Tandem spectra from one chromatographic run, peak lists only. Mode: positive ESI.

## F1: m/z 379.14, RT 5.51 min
mz,intensity
157.1009,18
199.1117,17
213.1273,18
227.1068,17
255.1378,23
259.1329,17
269.1172,18
269.1530,18
273.1121,22
273.1483,18
283.1321,17
287.1279,19
297.1479,19
301.1435,26
315.1227,24
315.1586,38
333.1332,24
333.1711,18
343.1549,28
361.1275,27
361.1659,44
379.1374,100

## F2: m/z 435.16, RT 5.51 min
mz,intensity
95.0492,37
109.0648,42
157.1004,38
161.0960,36
223.1126,44
227.1078,39
241.1223,39
267.1371,39
283.1322,36
297.1118,37
297.1478,58
311.1271,66
325.1439,43
329.1396,43
353.1376,40
357.1317,64
371.1494,72
385.1272,37
389.1575,41
399.1846,43
403.1385,48
417.1495,100

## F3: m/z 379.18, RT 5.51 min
mz,intensity
157.1011,37
171.1169,44
199.1120,46
227.1071,38
241.1222,47
255.1019,39
255.1378,47
269.1173,38
273.1126,38
283.1326,44
287.1278,42
297.1480,49
301.1069,49
301.1436,48
315.1225,53
315.1588,82
333.1332,53
333.1703,45
343.1546,54
361.1280,59
361.1661,77
379.1787,100

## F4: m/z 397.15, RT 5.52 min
mz,intensity
173.0958,32
189.0910,33
227.1069,44
229.1225,36
245.1169,38
259.0965,38
273.1121,41
273.1458,33
287.1272,38
291.1227,34
301.1066,42
301.1428,33
315.1220,34
315.1584,33
319.1182,47
333.1334,51
333.1696,37
351.1427,35
361.1659,34
365.1222,32
379.1338,47
397.1467,100

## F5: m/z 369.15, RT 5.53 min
mz,intensity
157.1009,59
175.1116,59
187.1114,58
189.0907,63
199.1124,57
203.1068,71
213.0915,58
217.0864,54
217.1225,55
227.1067,55
231.1011,82
245.1171,96
259.1317,77
263.1267,54
273.1122,88
287.1275,79
291.1228,81
305.1382,100
323.1498,66
333.1330,86
351.1439,93
369.1501,78

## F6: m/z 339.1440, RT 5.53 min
mz,intensity
145.1013,38
159.0806,35
159.1169,37
173.0961,51
187.1116,49
191.1067,38
201.0912,46
215.1068,60
219.1019,40
229.1223,43
233.1170,51
243.1017,44
247.1324,48
261.1122,65
275.1278,69
279.1229,35
293.1382,58
303.1223,46
303.1586,43
321.1334,73
321.1704,37
339.1438,100

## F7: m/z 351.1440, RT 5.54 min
mz,intensity
145.1013,29
171.1168,32
185.0963,27
199.1121,30
203.1066,35
213.0916,27
217.1228,27
227.1066,38
241.1222,31
245.1168,42
259.1333,37
273.1123,44
287.1277,54
287.1638,32
291.1240,29
305.1382,49
315.1220,30
315.1590,32
319.1258,30
333.1339,53
333.1701,35
351.1442,100

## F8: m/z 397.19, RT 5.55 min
mz,intensity
96.0807,100
97.0841,46
173.0963,41
213.0919,37
215.1072,34
227.1067,35
231.1015,44
245.1171,37
259.0963,40
273.1120,51
287.1274,38
291.1226,43
301.1069,37
301.1428,36
315.1216,33
315.1584,44
319.1179,47
333.1330,47
333.1693,36
351.1431,39
361.1660,39
379.1332,45

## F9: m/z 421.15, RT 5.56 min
mz,intensity
109.0648,13
227.1071,11
241.1226,12
255.1380,12
269.1183,12
279.1367,11
283.1326,13
297.1122,11
297.1483,12
311.1272,12
311.1639,12
315.1229,12
325.1428,11
329.1394,12
339.1595,13
343.1549,15
357.1701,22
385.1657,14
389.1216,11
403.1372,15
403.1811,25
421.1480,100

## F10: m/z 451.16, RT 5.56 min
mz,intensity
211.1122,14
253.1229,14
267.1377,13
299.1245,12
309.1090,12
313.1413,12
327.1247,15
327.1583,13
341.1370,12
355.1150,12
355.1561,12
359.1509,13
369.1678,14
373.1220,13
387.1376,13
405.1515,15
415.1808,14
419.1269,17
433.1384,18
433.1976,13
447.3475,13
451.1536,100

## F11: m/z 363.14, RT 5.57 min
mz,intensity
171.1168,14
173.0965,13
187.1116,14
211.1119,16
215.1064,16
229.1217,17
239.1068,18
257.1168,19
257.1530,13
271.1328,18
285.1130,15
285.1466,16
299.1276,18
299.1638,24
303.1241,14
317.1383,25
317.1754,17
327.1593,20
331.1219,15
345.1338,30
345.1714,27
363.1454,100

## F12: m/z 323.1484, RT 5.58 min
mz,intensity
119.0853,32
145.1011,37
157.1012,37
159.1168,39
161.0960,32
171.1168,38
173.0959,34
175.1117,35
187.1115,31
189.0908,38
189.1272,31
199.1118,42
203.1065,46
217.0862,31
217.1218,52
231.1379,51
245.1176,53
259.1327,75
277.1435,48
287.1277,44
305.1386,77
323.1498,100

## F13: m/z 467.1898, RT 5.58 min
mz,intensity
135.0803,61
173.0960,78
213.0907,64
227.1080,71
241.1234,64
255.1019,62
257.1173,63
269.1171,66
279.1375,60
283.1327,68
311.1272,72
315.1225,63
325.1436,81
329.1377,67
339.1599,65
357.1320,68
385.1661,70
389.1650,74
403.1797,81
431.1729,97
447.3465,100
449.1892,73

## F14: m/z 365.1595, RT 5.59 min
mz,intensity
157.1014,29
173.0960,24
185.1326,25
199.1117,35
213.0912,23
213.1269,30
227.1070,34
241.1223,43
245.1172,33
255.1376,31
259.1328,40
269.1169,30
273.1485,36
283.1327,36
287.1284,42
301.1428,58
305.1396,26
319.1542,52
329.1379,40
333.1394,23
347.1498,71
365.1606,100

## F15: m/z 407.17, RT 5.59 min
mz,intensity
171.1168,17
183.1169,16
185.0963,17
199.1111,18
227.1076,18
241.1223,20
255.1375,23
269.1168,23
283.1326,24
287.1281,15
297.1478,20
301.1429,23
311.1276,18
315.1569,18
325.1435,24
329.1385,31
343.1544,36
361.1653,27
371.1469,23
375.1488,18
389.1598,43
407.1709,100

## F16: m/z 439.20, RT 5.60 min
mz,intensity
173.0962,70
185.0956,68
187.1118,69
215.1071,73
227.1070,71
229.1223,68
241.1234,75
255.1007,76
269.1170,82
283.0988,78
283.1294,74
301.1087,69
315.1225,100
315.1585,68
329.1392,74
333.1335,72
343.1171,81
357.1704,72
361.1259,100
375.1405,80
407.1324,82
421.1407,94

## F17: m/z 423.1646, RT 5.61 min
mz,intensity
157.1010,22
211.1118,25
215.1064,23
253.1236,25
257.1163,21
271.1330,28
285.1123,23
299.1276,37
313.1431,27
317.1385,21
327.1223,31
331.1544,24
341.1382,26
345.1343,34
359.1494,30
363.1454,21
377.1600,29
387.1391,31
387.1888,22
391.1422,27
405.1509,36
423.1700,100

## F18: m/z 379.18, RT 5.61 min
mz,intensity
157.1012,36
171.1164,35
185.0964,36
199.1115,35
213.1269,37
227.1075,39
241.1230,43
255.1379,48
259.1330,34
273.1132,38
283.1325,37
287.1286,41
297.1482,45
301.1427,50
315.1227,51
315.1588,68
333.1335,47
333.1699,48
343.1546,59
361.1281,54
361.1657,79
379.1784,100

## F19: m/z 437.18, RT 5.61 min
mz,intensity
211.1119,45
227.1073,46
239.1069,50
253.1219,55
257.1176,45
267.1388,61
281.1178,51
285.1120,45
295.1322,68
299.1278,46
313.1434,72
327.1277,44
341.1393,60
355.1543,65
359.1504,58
373.1692,70
377.1633,45
387.1446,47
391.1804,54
401.1609,65
405.1617,63
419.1746,100

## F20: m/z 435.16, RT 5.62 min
mz,intensity
107.0859,43
223.1128,43
227.1065,42
237.1276,44
241.1223,46
265.1234,48
269.1184,44
283.1342,46
311.1290,52
311.1655,48
325.1447,47
329.1400,58
339.1237,43
343.1575,51
357.1356,51
371.1463,68
371.1927,44
389.1583,50
399.1461,46
403.1397,60
417.1475,100
417.2070,54

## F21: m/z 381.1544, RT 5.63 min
mz,intensity
187.1120,29
201.0906,32
215.1070,45
229.1225,41
243.1017,28
243.1382,34
257.1168,40
271.1328,46
275.1278,39
285.1122,34
289.1433,36
299.1275,39
303.1228,49
317.1385,55
321.1342,31
335.1489,37
345.1333,41
345.1708,37
349.1331,28
363.1440,59
363.1827,29
381.1538,100

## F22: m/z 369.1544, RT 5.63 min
mz,intensity
119.0855,50
173.0963,53
185.0966,52
199.1117,57
203.1065,60
213.0917,50
217.1223,72
227.1069,59
231.1016,72
231.1381,53
245.1170,88
259.0968,60
259.1326,66
263.1263,56
273.1118,84
277.1434,50
287.1273,71
291.1223,94
305.1380,97
323.1490,63
333.1329,80
351.1448,100

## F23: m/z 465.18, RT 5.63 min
mz,intensity
119.0856,12
135.0805,13
173.0961,14
215.1073,12
237.1282,12
241.1223,13
253.1226,16
295.1329,16
299.1268,12
313.1435,13
323.1271,14
323.1646,14
341.1397,16
355.1542,12
369.1336,13
387.1419,15
401.1588,16
429.1454,16
433.1478,14
447.1565,24
447.3446,15
465.1786,100

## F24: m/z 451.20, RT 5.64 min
mz,intensity
159.0808,73
241.1221,77
253.1223,80
267.1389,78
281.1154,78
299.1255,77
309.1097,69
309.1469,73
313.1409,74
327.1205,72
327.1578,88
355.1569,74
369.1691,75
373.1245,94
387.1380,70
387.1868,75
391.1344,75
405.1485,77
415.1795,89
433.1351,85
433.1881,82
447.3479,100

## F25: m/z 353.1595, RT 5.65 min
mz,intensity
159.1171,35
171.1167,34
173.0961,33
187.1118,50
201.1275,36
215.1070,58
229.1222,69
233.1169,43
243.1011,39
243.1377,49
247.1329,47
257.1170,46
261.1109,34
261.1476,35
271.1325,47
275.1275,57
289.1431,83
303.1230,38
307.1538,55
317.1382,84
335.1489,100
353.1593,82

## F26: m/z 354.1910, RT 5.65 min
mz,intensity
80.0496,20
88.0394,42
95.0855,34
119.0856,9
140.0706,12
155.1066,9
157.1012,8
161.0962,10
166.0864,14
175.1118,17
202.1225,27
203.1066,16
205.1223,11
207.1382,8
230.1175,12
234.1487,19
248.0916,11
262.1435,25
280.1177,9
294.1693,81
322.1646,10
354.1918,100

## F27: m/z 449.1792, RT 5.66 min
mz,intensity
135.0804,34
223.1119,37
227.1070,35
253.1216,43
265.1219,40
279.1376,42
283.1324,41
311.1269,48
325.1431,52
329.1395,38
339.1595,45
353.1380,55
357.1688,35
367.1544,35
371.1507,55
385.1640,67
399.1476,41
403.1794,47
413.1543,54
417.1597,42
431.1723,100
447.3438,48

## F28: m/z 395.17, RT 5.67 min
mz,intensity
157.1011,38
171.1168,37
201.0913,40
215.1068,42
227.1071,36
229.1225,44
239.1071,36
243.1009,40
243.1378,38
253.1225,36
257.1164,48
271.1328,61
285.1486,48
299.1275,59
303.1587,38
313.1430,47
317.1387,60
331.1540,88
345.1353,39
359.1495,63
377.1600,92
395.1719,100

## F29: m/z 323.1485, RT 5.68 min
mz,intensity
119.0857,32
157.1009,45
159.1170,42
161.0959,36
171.1169,41
173.0961,35
175.1117,32
185.0963,34
189.0911,37
189.1272,32
199.1116,33
203.1064,40
217.0871,38
217.1225,57
231.1377,52
245.1167,55
259.1329,75
263.1281,33
277.1436,59
287.1275,40
305.1381,89
323.1501,100

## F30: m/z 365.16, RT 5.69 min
mz,intensity
157.1015,25
171.1167,24
173.0966,24
199.1120,30
213.1272,28
217.1223,24
227.1068,36
231.1377,24
241.1227,43
245.1167,27
255.1375,31
259.1329,30
269.1170,28
273.1483,29
283.1322,30
287.1274,45
301.1429,61
305.1391,28
319.1540,54
329.1382,38
347.1495,62
365.1603,100

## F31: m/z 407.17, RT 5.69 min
mz,intensity
223.1134,20
225.1273,18
227.1079,19
241.1228,22
255.1379,25
269.1540,24
283.1329,28
287.1277,20
297.1487,25
301.1428,25
311.1276,23
315.1228,21
315.1587,20
325.1443,23
329.1387,30
343.1547,41
347.1512,20
361.1658,33
371.1472,31
375.1486,18
389.1598,43
407.1715,100

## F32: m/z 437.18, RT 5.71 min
mz,intensity
171.1165,41
201.0907,41
225.1287,43
227.1065,46
243.1016,43
271.1323,48
285.1122,43
295.1320,46
299.1275,53
313.1436,71
327.1223,42
327.1590,52
331.1542,43
341.1387,68
355.1541,82
359.1497,79
373.1677,80
387.1487,43
391.1802,51
401.1606,61
405.1617,58
419.1734,100

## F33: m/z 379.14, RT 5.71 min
mz,intensity
173.0963,17
199.1116,17
227.1072,19
241.1221,22
255.1021,19
255.1377,23
259.1318,19
269.1522,18
273.1124,19
283.1326,17
287.1278,22
297.1478,24
301.1067,19
301.1430,24
315.1221,22
315.1586,39
333.1333,22
333.1700,23
343.1543,31
361.1273,24
361.1655,41
379.1372,100

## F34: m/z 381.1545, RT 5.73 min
mz,intensity
173.0963,34
187.1120,33
215.1071,46
229.1225,45
243.1021,40
243.1378,37
257.1171,48
271.1324,31
275.1278,40
285.1118,34
299.1276,33
299.1638,33
303.1225,58
317.1384,53
331.1176,32
335.1488,46
345.1330,37
345.1707,34
349.1303,31
363.1442,60
363.1822,32
381.1546,100

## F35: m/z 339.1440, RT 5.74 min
mz,intensity
173.0963,66
187.1115,55
191.1066,47
201.0909,62
205.1223,51
215.1070,88
219.1012,63
229.1223,56
233.1170,68
243.1019,48
247.1326,57
257.1173,50
261.1117,85
275.1277,79
275.1636,45
289.1066,44
293.1382,65
303.1222,49
303.1584,52
321.1336,88
321.1702,45
339.1438,100

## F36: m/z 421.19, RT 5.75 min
mz,intensity
227.1062,28
229.1221,24
241.1227,28
255.1380,25
269.1179,24
269.1520,25
283.1323,34
297.1481,33
311.1317,25
325.1438,38
329.1383,25
339.1591,35
343.1176,25
343.1532,26
357.1329,25
357.1713,37
375.1835,30
385.1658,40
389.1200,32
403.1361,29
403.1794,63
421.1896,100

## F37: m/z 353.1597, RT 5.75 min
mz,intensity
157.1011,38
159.1168,42
173.0961,41
187.1121,54
201.1273,41
215.1068,61
219.1016,39
229.1221,83
233.1163,38
243.1018,38
243.1374,48
247.1327,51
257.1171,56
261.1122,41
271.1325,52
275.1281,84
289.1434,88
307.1539,56
317.1387,72
325.1385,38
335.1494,100
353.1601,75

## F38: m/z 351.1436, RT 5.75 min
mz,intensity
157.1012,24
171.1170,24
185.0964,21
187.1117,23
199.1115,21
213.0912,22
217.1227,26
227.1073,27
231.1013,24
241.1225,26
245.1168,35
259.1319,30
273.1122,32
287.1275,39
287.1638,37
291.1236,24
305.1378,35
315.1588,27
319.1190,23
333.1332,41
333.1706,48
351.1436,100

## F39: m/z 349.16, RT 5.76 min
mz,intensity
157.1012,54
159.1168,33
171.1169,46
173.0959,34
187.1117,32
197.1327,38
201.0911,32
211.1123,34
215.1070,43
225.1274,47
229.1222,58
243.1378,70
257.1169,36
257.1531,52
271.1328,46
285.1130,32
285.1486,80
303.1226,39
303.1591,73
313.1432,51
331.1176,43
331.1547,100

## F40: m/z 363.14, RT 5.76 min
mz,intensity
157.1015,16
171.1170,16
211.1125,18
215.1072,16
225.1277,17
229.1222,20
243.1377,19
257.1169,21
257.1528,16
271.1334,22
285.1122,18
285.1487,19
299.1277,21
299.1638,25
303.1233,15
317.1386,27
317.1754,19
327.1229,15
327.1595,29
345.1339,29
345.1711,34
363.1433,100

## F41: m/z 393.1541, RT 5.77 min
mz,intensity
171.1170,15
213.1274,15
227.1072,20
241.1224,21
255.1026,16
255.1367,17
269.1175,19
283.1330,18
287.1276,23
301.1432,19
311.1276,17
315.1226,18
329.1385,28
329.1753,16
333.1344,18
347.1498,20
357.1328,17
357.1706,17
361.1302,17
375.1441,33
375.1825,19
393.1539,100

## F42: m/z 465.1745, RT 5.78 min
mz,intensity
107.0857,11
109.0648,14
119.0855,12
159.0807,13
185.0964,13
215.1075,15
227.1068,13
253.1224,12
255.1384,11
267.1381,13
281.1176,15
323.1645,13
327.1229,14
341.1389,20
383.1488,12
387.1435,16
401.1578,16
429.2010,13
433.1522,18
447.1576,27
447.3439,22
465.1778,100

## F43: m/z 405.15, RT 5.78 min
mz,intensity
211.1121,12
239.1075,10
239.1432,9
253.1229,9
281.1163,11
281.1531,9
295.1324,9
299.1275,12
299.1640,9
313.1428,11
323.1647,8
327.1232,12
327.1600,11
341.1411,15
341.1733,14
345.1336,9
359.1470,12
369.1735,9
373.1298,10
387.1383,19
387.1877,18
405.1533,100

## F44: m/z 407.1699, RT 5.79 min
mz,intensity
199.1122,13
223.1132,14
241.1229,17
255.1373,21
269.1169,14
283.1327,22
287.1281,15
297.1479,18
301.1429,19
311.1274,19
315.1227,14
315.1587,18
325.1433,22
329.1390,20
343.1545,26
347.1502,12
357.1338,13
361.1651,20
371.1464,17
375.1487,14
389.1593,35
407.1698,100

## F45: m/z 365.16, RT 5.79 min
mz,intensity
157.1011,27
171.1171,29
173.0965,29
199.1117,32
203.1059,25
213.1275,29
217.1220,27
227.1074,37
241.1223,38
245.1170,26
255.1378,34
259.1321,41
269.1175,26
273.1485,32
283.1325,29
287.1277,46
301.1433,58
319.1543,45
329.1385,43
333.1365,25
347.1497,68
365.1601,100

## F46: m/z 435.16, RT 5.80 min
mz,intensity
173.0966,9
211.1123,9
225.1284,9
251.1076,11
283.1344,10
293.1185,9
297.1499,13
311.1291,13
311.1652,9
325.1449,15
329.1400,11
343.1563,9
353.1733,8
357.1313,11
371.1472,12
371.1892,12
389.1571,9
399.1868,9
403.1366,13
417.1563,16
417.2037,11
435.1665,100

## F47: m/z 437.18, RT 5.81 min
mz,intensity
107.0856,46
173.0955,50
225.1268,55
229.1228,46
239.1080,53
253.1221,64
267.1375,48
271.1332,50
283.1321,49
285.1118,46
295.1329,55
299.1278,49
313.1428,67
327.1274,55
327.1578,66
341.1398,59
355.1543,55
359.1503,69
373.1652,87
401.1575,79
405.1645,55
419.1716,100

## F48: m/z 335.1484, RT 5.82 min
mz,intensity
145.1015,18
157.1013,24
159.1170,25
171.1164,21
173.0956,21
183.1169,24
187.1117,26
201.1273,24
211.1115,22
215.1073,27
229.1225,42
243.1376,39
257.1160,27
271.1329,39
271.1687,19
275.1282,21
289.1433,47
299.1275,25
299.1639,20
317.1385,56
317.1748,25
335.1491,100

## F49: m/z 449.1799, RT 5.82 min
mz,intensity
109.0649,42
145.1012,42
159.0805,39
237.1276,48
241.1226,44
255.1387,41
265.1219,47
283.1320,42
311.1273,43
325.1435,64
339.1598,49
343.1547,45
353.1391,55
367.1538,39
371.1506,54
385.1642,63
389.1625,42
403.1774,46
413.1544,50
417.1584,58
431.1708,100
447.3457,66

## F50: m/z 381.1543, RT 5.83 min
mz,intensity
157.1013,28
173.0961,30
215.1068,37
229.1228,45
243.1014,35
243.1378,29
257.1169,46
271.1325,37
275.1280,34
285.1117,35
289.1433,32
299.1268,31
299.1634,29
303.1220,50
317.1382,55
317.1747,35
335.1489,38
345.1329,33
345.1707,34
363.1433,55
363.1814,29
381.1533,100

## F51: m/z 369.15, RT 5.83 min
mz,intensity
157.1009,52
171.1170,57
173.0957,61
175.1119,59
185.0959,55
187.1117,53
189.0910,58
203.1064,80
213.0913,58
217.1228,77
229.1230,55
231.1012,92
245.1169,100
259.0957,61
259.1322,75
273.1120,86
287.1275,61
291.1227,93
305.1380,91
319.1187,55
333.1330,75
351.1429,94

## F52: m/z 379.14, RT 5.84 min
mz,intensity
199.1118,18
213.0914,18
215.1069,17
227.1073,19
241.1227,20
255.1014,17
255.1381,24
269.1172,17
269.1523,23
273.1121,20
273.1466,16
287.1277,21
287.1632,17
297.1480,22
301.1434,24
315.1232,19
315.1587,40
333.1698,21
343.1546,32
361.1275,19
361.1655,37
379.1372,100

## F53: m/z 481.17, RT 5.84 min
mz,intensity
95.0492,11
107.0856,11
109.0649,13
135.0806,12
159.0806,13
177.0912,13
189.0910,11
215.1074,13
241.1221,12
283.1324,13
295.1324,11
311.1277,13
325.1438,11
329.1389,11
339.1607,13
357.1332,14
357.1704,12
371.1487,11
385.1694,17
445.1878,13
447.3477,14
481.1655,100

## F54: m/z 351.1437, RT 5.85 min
mz,intensity
157.1014,24
171.1169,28
173.0961,21
185.0965,22
199.1117,31
203.1066,23
213.1276,25
217.1223,22
227.1073,26
231.1016,21
231.1375,24
241.1225,22
245.1172,37
259.1326,30
273.1119,34
287.1277,37
287.1636,32
305.1379,53
315.1585,30
333.1337,47
333.1702,33
351.1435,100

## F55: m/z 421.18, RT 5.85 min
mz,intensity
135.0803,56
227.1067,59
241.1230,54
255.1388,67
269.1176,60
269.1537,51
283.1328,53
297.1481,70
311.1638,67
315.1225,58
325.1484,65
329.1691,50
339.1598,64
343.1189,85
357.1341,59
357.1721,87
375.1405,50
375.1822,53
385.1707,55
389.1680,52
403.1384,62
403.1833,100

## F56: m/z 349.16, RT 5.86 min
mz,intensity
157.1013,47
171.1167,44
187.1115,40
197.1326,39
199.1112,37
211.1124,38
215.1064,36
229.1221,57
239.1431,38
243.0992,42
243.1369,56
257.1166,43
257.1530,54
271.1327,54
285.1127,37
285.1484,72
289.1440,48
303.1222,38
303.1587,74
313.1431,55
331.1174,44
331.1543,100

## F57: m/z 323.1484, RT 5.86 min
mz,intensity
145.1012,37
157.1013,40
159.1169,34
171.1167,44
173.0960,37
173.1325,34
175.1117,38
189.0909,34
189.1274,43
199.1121,52
203.1066,47
213.1271,33
217.1225,60
231.1379,56
245.1165,54
259.1329,76
263.1264,39
277.1436,65
287.1275,43
305.1382,95
305.1745,43
323.1494,100

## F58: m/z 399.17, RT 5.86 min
mz,intensity
173.0961,70
177.0911,54
187.1118,56
199.1115,56
201.0915,66
203.1066,55
215.1075,67
229.1218,70
233.1166,69
243.1018,74
257.1170,76
261.1115,89
271.1302,56
275.1277,100
289.1071,62
303.1225,94
317.1379,66
321.1332,85
335.1498,65
349.1265,59
363.1418,62
381.1566,54

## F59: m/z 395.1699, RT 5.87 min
mz,intensity
171.1167,32
187.1118,32
201.0910,33
215.1071,41
229.1218,43
243.1014,32
243.1380,41
253.1223,32
257.1171,47
271.1331,66
285.1481,40
289.1433,32
299.1276,60
313.1428,48
317.1392,53
331.1541,65
345.1342,36
349.1661,35
359.1493,53
363.1461,37
377.1606,81
395.1714,100

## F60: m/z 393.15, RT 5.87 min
mz,intensity
211.1118,12
225.1276,13
227.1073,16
241.1223,17
255.1009,14
255.1380,15
269.1172,19
283.1323,14
287.1281,14
297.1480,15
301.1440,15
315.1223,21
315.1596,15
329.1382,18
329.1754,16
347.1493,17
357.1328,14
357.1710,15
361.1304,16
375.1405,28
375.1888,15
393.1535,100

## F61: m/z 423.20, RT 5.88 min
mz,intensity
215.1068,54
239.1078,53
253.1223,66
257.1167,66
271.1344,54
285.1136,65
299.1292,85
313.1446,55
317.1407,53
327.1240,87
327.1611,58
331.1229,54
331.1537,61
345.1361,79
359.1515,85
363.1454,59
377.1596,61
387.1381,56
391.1396,68
405.1497,100
405.2053,53
423.2033,52

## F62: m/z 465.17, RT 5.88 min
mz,intensity
109.0648,51
135.0807,50
173.0962,55
175.0758,47
239.1064,49
253.1225,53
267.1369,45
281.1165,61
295.1322,49
299.1270,47
309.1477,50
313.1427,61
341.1375,59
373.1646,50
383.1867,52
387.1431,57
401.1576,77
405.1513,53
415.1348,52
433.1498,67
447.1596,100
447.3458,82

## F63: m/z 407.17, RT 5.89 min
mz,intensity
157.1011,14
173.0956,13
213.1272,13
227.1073,15
241.1229,19
255.1380,18
269.1169,17
283.1325,20
287.1280,13
297.1483,18
301.1427,16
311.1274,20
315.1281,13
315.1563,14
325.1435,18
329.1394,23
343.1547,29
361.1653,24
371.1464,21
375.1478,16
389.1598,39
407.1706,100

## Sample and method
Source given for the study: environmental samples
Instrument: Q Exactive
Run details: latitude and longitude as deposited: 34.85 N, 121.60 W; method: C18 reverse phase, positive ESI, Q Exactive; extract: PPL solid-phase extraction, methanol elution; material: seawater dissolved organic matter
Data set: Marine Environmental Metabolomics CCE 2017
